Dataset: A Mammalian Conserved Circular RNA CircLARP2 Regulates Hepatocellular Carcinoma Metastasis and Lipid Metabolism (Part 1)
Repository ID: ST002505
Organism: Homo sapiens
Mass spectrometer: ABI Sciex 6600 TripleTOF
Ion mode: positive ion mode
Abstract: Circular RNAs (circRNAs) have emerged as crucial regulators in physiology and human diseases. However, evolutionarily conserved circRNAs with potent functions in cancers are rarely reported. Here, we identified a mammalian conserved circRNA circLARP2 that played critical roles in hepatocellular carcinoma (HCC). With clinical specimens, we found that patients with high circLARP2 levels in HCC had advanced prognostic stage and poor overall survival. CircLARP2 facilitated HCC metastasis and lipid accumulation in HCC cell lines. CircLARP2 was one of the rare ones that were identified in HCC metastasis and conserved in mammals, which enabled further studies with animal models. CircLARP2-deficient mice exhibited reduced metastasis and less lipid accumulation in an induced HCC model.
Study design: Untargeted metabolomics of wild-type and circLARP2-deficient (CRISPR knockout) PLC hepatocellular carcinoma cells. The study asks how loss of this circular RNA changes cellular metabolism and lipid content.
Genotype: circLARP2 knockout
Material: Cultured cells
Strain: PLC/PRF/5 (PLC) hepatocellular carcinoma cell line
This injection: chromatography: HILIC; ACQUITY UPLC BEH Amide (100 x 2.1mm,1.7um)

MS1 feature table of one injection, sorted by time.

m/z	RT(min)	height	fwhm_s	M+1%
307.100	5.84	3.9e3	7	-
448.033	5.84	3.0e3	4	-
898.498	5.85	1.2e4	5	49
187.108	5.85	6.3e3	5	-
460.742	5.85	5.0e3	5	-
70.065	5.85	4.9e3	12	-
471.732	5.85	4.7e3	5	-
246.107	5.85	3.9e3	6	-
553.244	5.85	2.5e3	6	46
185.101	5.86	8.5e3	8	-
187.106	5.86	5.3e3	4	-
543.121	5.86	3.2e3	5	22
680.827	5.86	2.3e3	4	54
402.080	5.87	1.1e4	8	18
138.065	5.87	9.4e3	6	-
288.202	5.87	9.1e3	10	16
206.054	5.87	5.6e3	10	-
261.043	5.87	5.2e3	9	-
274.090	5.87	4.4e3	5	-
96.054	5.87	2.8e3	6	-
776.416	5.87	2.8e3	6	96
283.023	5.87	2.5e3	9	-
76.039	5.89	1.8e4	8	-
399.142	5.89	1.6e4	13	20
90.055	5.89	1.4e4	6	-
256.093	5.89	8.3e3	7	-
204.121	5.89	4.7e3	13	-
116.069	5.89	4.4e3	10	-
396.185	5.89	4.1e3	6	-
358.053	5.89	3.8e3	6	-
355.153	5.89	3.4e3	17	34
250.093	5.89	3.1e3	18	26
347.092	5.89	3.0e3	14	-
374.201	5.89	2.7e3	3	-
110.070	5.90	1.1e4	10	-
327.088	5.90	3.9e3	6	-
72.044	5.90	3.7e3	6	-
240.092	5.90	3.1e3	4	-
468.128	5.90	3.0e3	3	-
283.125	5.92	1.9e4	5	-
157.060	5.92	1.2e4	16	9
685.277	5.92	3.3e3	15	37
160.106	5.92	2.7e3	6	-
205.067	5.92	2.7e3	10	-
436.230	5.92	2.4e3	7	-
231.144	5.93	6.3e3	6	-
194.102	5.93	5.6e3	11	-
111.054	5.93	4.8e3	16	-
435.231	5.93	3.5e3	8	-
272.124	5.93	3.3e3	4	-
241.115	5.93	3.0e3	4	-
601.787	5.93	2.9e3	5	69
384.087	5.93	2.8e3	5	-
257.122	5.93	2.6e3	6	-
186.073	5.93	2.6e3	6	-
1054.317	5.94	1.3e4	4	85
176.091	5.94	1.2e4	11	-
471.202	5.94	8.8e3	7	26
1060.065	5.94	8.7e3	4	24
1048.573	5.94	8.4e3	4	201
1059.814	5.94	7.5e3	4	90
1054.066	5.94	6.6e3	4	206
843.854	5.94	4.1e3	4	-
1065.560	5.94	4.1e3	4	-
844.058	5.94	3.6e3	4	-
1059.565	5.94	3.6e3	4	-
302.118	5.94	3.5e3	14	-
1065.310	5.94	3.4e3	3	58
383.076	5.94	3.2e3	3	-
843.656	5.94	3.1e3	3	-
260.197	5.94	2.7e3	9	-
487.175	5.94	2.6e3	6	-
351.186	5.96	2.1e4	9	18
1048.821	5.96	1.6e4	5	82
239.110	5.96	6.8e3	5	-
1060.564	5.96	5.1e3	5	-
266.076	5.96	3.5e3	5	-
227.137	5.96	3.0e3	7	-
316.220	5.96	3.0e3	6	-
345.222	5.96	2.8e3	8	-
1066.059	5.96	2.6e3	5	-
244.092	5.97	7.9e3	4	-
261.038	5.98	4.1e3	4	-
547.169	5.98	3.8e3	5	29
811.386	5.98	3.7e3	5	39
467.220	5.98	2.7e3	5	-
86.059	6.00	1.5e4	6	-
69.033	6.00	5.8e3	7	-
321.055	6.00	4.6e3	4	-
215.137	6.00	3.3e3	5	-
487.210	6.00	3.1e3	3	-
366.137	6.00	2.8e3	4	40
359.201	6.00	2.6e3	5	-
274.185	6.01	8.0e3	7	15
173.092	6.02	7.4e3	6	12
385.253	6.02	6.3e3	10	26
581.287	6.02	4.3e3	7	35
196.069	6.02	2.7e3	6	-
258.108	6.03	1.6e4	4	-
280.091	6.03	9.7e3	5	-
